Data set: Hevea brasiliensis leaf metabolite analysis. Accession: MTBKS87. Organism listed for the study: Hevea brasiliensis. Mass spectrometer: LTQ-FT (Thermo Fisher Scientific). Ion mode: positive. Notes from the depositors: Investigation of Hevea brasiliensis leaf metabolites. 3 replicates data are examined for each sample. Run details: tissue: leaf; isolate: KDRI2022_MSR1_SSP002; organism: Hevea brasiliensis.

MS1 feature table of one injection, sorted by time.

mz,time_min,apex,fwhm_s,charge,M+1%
517.194,14.95,3.3e4,20,-,-
514.689,14.95,2.8e4,16,1,33
517.210,15.00,2.9e4,16,1,15
305.121,15.10,8.1e4,10,1,16
235.181,15.18,6.0e4,8,-,-
309.998,15.18,4.2e4,87,-,-
380.032,15.18,3.8e4,38,-,-
235.181,15.26,6.6e4,70,-,-
377.041,15.34,2.9e4,11,-,-
308.001,15.64,4.3e4,60,1,11
380.032,15.64,4.2e4,36,-,-
399.126,15.70,1.6e5,11,1,11
394.171,15.70,1.0e5,11,-,-
775.264,15.70,3.2e4,8,1,29
399.116,15.70,3.1e4,11,1,12
235.181,15.81,5.4e4,6,-,-
378.035,15.91,1.2e5,176,1,12
235.181,15.91,6.2e4,6,1,19
325.090,16.02,3.7e4,8,1,8
379.158,16.24,3.5e4,10,-,-
429.137,16.27,2.6e4,8,1,26
377.142,16.29,4.1e5,8,1,18
372.187,16.29,3.5e5,9,1,15
731.295,16.29,3.5e5,8,1,29
726.340,16.29,1.7e5,8,1,30
377.132,16.29,9.3e4,11,1,14
372.177,16.29,7.7e4,9,1,15
731.260,16.29,7.6e4,8,1,24
551.210,16.29,7.1e4,8,2,61
377.138,16.29,6.6e4,9,1,20
731.283,16.29,5.8e4,9,-,-
439.113,16.29,5.2e4,13,1,18
372.183,16.29,5.2e4,9,1,21
783.290,16.29,3.8e4,8,1,37
728.287,16.29,3.6e4,6,2,71
726.305,16.29,3.6e4,8,1,26
726.327,16.29,2.8e4,9,-,-
793.266,16.29,2.7e4,9,1,48
374.133,16.32,9.3e4,8,2,25
657.271,16.32,7.0e4,8,1,35
